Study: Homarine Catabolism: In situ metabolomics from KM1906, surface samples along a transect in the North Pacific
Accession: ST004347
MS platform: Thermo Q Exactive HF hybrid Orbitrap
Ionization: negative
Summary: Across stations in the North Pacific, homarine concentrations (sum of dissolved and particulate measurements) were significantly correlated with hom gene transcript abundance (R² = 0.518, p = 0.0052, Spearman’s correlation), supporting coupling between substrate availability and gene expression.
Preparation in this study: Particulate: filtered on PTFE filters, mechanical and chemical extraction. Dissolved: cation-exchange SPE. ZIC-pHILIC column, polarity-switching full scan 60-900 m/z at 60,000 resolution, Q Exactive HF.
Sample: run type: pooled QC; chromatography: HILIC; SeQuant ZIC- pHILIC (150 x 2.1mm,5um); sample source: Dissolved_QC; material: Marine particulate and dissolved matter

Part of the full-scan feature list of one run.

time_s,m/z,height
495,234.932,2.4e5
495,189.078,1.3e5
495,212.017,1.2e5
495,108.019,8.7e4
496,310.902,2.0e5
496,233.924,7.4e4
496,157.011,6.5e4
496,195.939,6.0e4
496,88.039,5.6e4
496,63.961,4.9e4
496,87.008,4.6e4
498,188.035,9.0e4
498,215.082,8.2e4
498,184.937,6.3e4
499,111.019,7.2e4
499,239.140,7.1e4
499,117.018,6.9e4
500,176.929,7.3e4
500,61.037,5.3e4
500,61.027,5.2e4
501,167.057,8.8e4
501,293.176,7.1e4
502,102.055,1.3e5
503,204.913,5.1e4
504,169.849,7.8e4
507,180.827,1.7e5
507,255.882,1.2e5
507,165.894,1.1e5
507,306.678,9.8e4
507,120.908,6.4e4
507,115.003,4.4e4
508,304.681,1.4e5
508,302.683,7.9e4
508,176.904,6.6e4
508,206.163,5.7e4
509,153.039,2.6e5
509,184.822,1.6e5
509,253.884,1.4e5
509,473.283,7.9e4
509,63.961,6.6e4
509,137.035,6.2e4
509,123.990,4.2e4
510,61.018,2.6e5
510,175.021,9.0e4
510,408.839,5.7e4
511,182.825,2.5e5
511,281.249,5.0e4
511,164.898,4.7e4
512,163.896,1.1e5
512,256.879,8.4e4
512,78.966,6.3e4
512,150.066,6.1e4
512,159.067,6.0e4
513,146.097,8.0e4
513,239.140,7.1e4
513,110.024,5.3e4
514,88.039,5.0e4
514,226.873,4.1e4
515,337.907,6.8e4
515,167.851,4.3e4
518,154.087,4.6e4
520,212.241,1.4e5
520,93.019,9.7e4
520,184.967,8.9e4
520,283.630,8.2e4
521,94.029,2.1e5
521,212.016,1.5e5
521,95.024,6.9e4
522,148.051,1.4e5
522,120.056,1.3e5
522,163.062,8.1e4
522,147.067,7.8e4
522,82.029,6.9e4
522,152.035,5.8e4
523,91.029,2.1e5
523,92.024,1.2e5
523,123.055,1.1e5
523,136.051,8.7e4
523,258.921,7.3e4
523,107.024,6.6e4
523,82.960,6.4e4
524,146.965,1.9e5
524,135.035,9.7e4
524,133.051,8.1e4
525,91.980,6.6e4
525,221.154,5.8e4
526,117.928,1.8e5
526,337.907,7.6e4
526,312.011,6.7e4
526,124.083,5.3e4
527,124.121,1.4e5
527,151.025,6.8e4
528,157.050,1.3e5
528,204.913,9.6e4
528,88.003,5.3e4
529,206.046,1.1e5
530,146.097,6.6e4
530,334.897,5.6e4
531,165.019,1.7e5
531,135.970,6.9e4
531,96.969,6.1e4
533,80.011,1.6e5
533,170.996,9.1e4
533,93.020,5.0e4
534,155.946,1.7e5
534,144.975,1.3e5
534,227.058,8.9e4
534,112.985,5.8e4
535,156.954,1.7e5
535,473.283,6.0e4
535,188.093,5.3e4
536,117.018,9.4e4
536,165.981,8.9e4
536,63.961,5.8e4
537,156.943,1.8e5
537,292.892,1.5e5
537,65.013,1.1e5
538,167.997,1.7e5
538,234.921,9.6e4
538,221.155,5.0e4
539,294.904,1.2e5
539,116.034,7.5e4
539,211.787,6.5e4
540,227.038,1.2e5
541,216.922,1.0e5
541,206.163,6.0e4
542,212.132,1.5e5
542,313.931,1.2e5
542,272.019,7.3e4
543,222.915,1.3e5
543,143.034,9.1e4
543,312.011,7.4e4
544,300.904,1.6e5
544,171.066,1.5e5
544,195.939,7.6e4
544,334.897,6.8e4
544,118.926,5.2e4
544,139.982,8.0e4
544,215.083,7.0e4
544,112.998,6.3e4
544,61.027,5.8e4
545,166.957,1.5e5
545,322.887,9.7e4
546,98.024,1.1e5
546,157.011,8.3e4
546,120.959,6.5e4
547,195.906,1.5e5
547,127.076,6.9e4
547,184.938,5.7e4
548,114.933,8.2e4
548,159.968,7.4e4
549,90.970,2.5e5
549,129.091,1.2e5
549,121.099,1.2e5
549,256.915,9.3e4
549,176.929,8.7e4
549,135.970,7.4e4
549,298.914,6.4e4
550,134.972,2.0e5
550,168.050,7.8e4
550,332.884,5.9e4
550,146.097,5.2e4
551,272.884,1.4e5
551,174.962,8.7e4
551,111.019,7.8e4
551,87.008,6.8e4
551,284.268,5.3e4
551,124.082,4.5e4
552,258.921,8.0e4
552,99.925,7.8e4
552,239.140,7.6e4
552,283.630,7.0e4
552,192.911,6.7e4
554,92.024,1.7e5
554,123.055,1.3e5
554,81.045,1.1e5
554,163.062,9.5e4
554,293.176,5.2e4
555,123.901,8.9e4
560,179.034,1.1e5
560,110.024,5.0e4
560,124.060,4.4e4
560,132.867,9.7e4
561,212.241,1.1e5
561,157.011,8.7e4
562,364.890,1.5e5
562,211.931,1.4e5
562,312.909,1.2e5
562,174.828,1.1e5
562,198.892,8.2e4
562,114.933,7.3e4
562,132.899,7.3e4
562,289.909,6.4e4
562,268.801,5.4e4
563,168.836,2.5e5
563,169.833,1.7e5
563,187.097,1.3e5
563,212.928,9.4e4
563,132.953,8.6e4
563,152.939,7.5e4
